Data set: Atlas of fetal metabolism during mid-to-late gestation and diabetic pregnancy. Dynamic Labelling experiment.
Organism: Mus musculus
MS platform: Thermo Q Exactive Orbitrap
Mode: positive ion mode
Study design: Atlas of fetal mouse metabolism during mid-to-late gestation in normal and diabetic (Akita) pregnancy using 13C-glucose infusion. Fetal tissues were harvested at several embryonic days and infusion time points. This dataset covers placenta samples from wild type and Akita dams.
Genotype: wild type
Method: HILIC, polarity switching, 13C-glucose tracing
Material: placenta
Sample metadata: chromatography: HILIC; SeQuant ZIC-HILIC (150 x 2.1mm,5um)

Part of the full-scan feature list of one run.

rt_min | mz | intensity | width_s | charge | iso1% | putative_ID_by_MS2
23.05 | 316.1869 | 2.6e5 | 13 | 1 | 19 |
23.05 | 230.2470 | 2.4e5 | 13 | - | - |
23.05 | 290.2676 | 2.2e5 | 13 | - | - |
23.05 | 205.0853 | 1.9e5 | 17 | 1 | 12 |
23.05 | 109.1012 | 1.9e5 | 17 | 1 | 9 |
23.05 | 155.1061 | 1.5e5 | 17 | 1 | 9 |
23.05 | 163.0748 | 9.1e4 | 13 | - | - |
23.05 | 279.1579 | 9.0e4 | 13 | - | - |
23.05 | 234.1843 | 8.6e4 | 13 | - | - |
23.11 | 313.1420 | 2.2e5 | 13 | 1 | 19 |
23.11 | 258.2781 | 2.0e5 | 13 | 1 | 16 |
23.11 | 114.0913 | 1.5e5 | 30 | - | - |
23.11 | 91.0545 | 1.1e5 | 13 | - | - |
23.11 | 237.1952 | 9.4e4 | 16 | 1 | 14 |
23.11 | 140.9710 | 9.4e4 | 43 | - | - |
23.16 | 338.3402 | 7.6e5 | 13 | 1 | 23 |
23.16 | 279.0922 | 7.3e5 | 16 | 1 | 20 |
23.16 | 256.2624 | 1.8e5 | 13 | - | - | C16H34NO+
23.27 | 202.1795 | 1.6e5 | 37 | 1 | 11 | C11H24NO2+
23.32 | 88.0760 | 1.4e5 | 176 | - | - |
23.32 | 663.4509 | 1.4e5 | 20 | 1 | 42 |
23.38 | 128.9532 | 7.3e6 | 57 | - | - |
23.97 | 118.0861 | 1.5e5 | 52 | - | - |
24.08 | 113.1154 | 2.7e5 | 14 | - | - |
24.31 | 79.0216 | 1.2e5 | 20 | - | - |
24.99 | 79.0216 | 1.2e5 | 24 | - | - |
25.34 | 114.0912 | 1.4e5 | 128 | - | - |
25.74 | 88.0760 | 8.9e4 | 41 | - | - |
25.80 | 113.1154 | 3.6e5 | 79 | - | - |
25.80 | 114.0912 | 1.4e5 | 48 | - | - |
26.08 | 118.0862 | 1.6e5 | 69 | - | - |
26.19 | 88.0760 | 9.3e4 | 24 | - | - |
26.71 | 114.0913 | 1.5e5 | 48 | - | - |
26.71 | 88.0760 | 8.7e4 | 27 | - | - |
26.82 | 128.9485 | 9.6e4 | 58 | - | - |
26.88 | 118.0862 | 1.6e5 | 41 | - | - |
27.22 | 114.0913 | 1.4e5 | 48 | - | - |
27.22 | 128.9485 | 8.6e4 | 65 | - | - |
27.33 | 88.0760 | 8.9e4 | 31 | - | - |
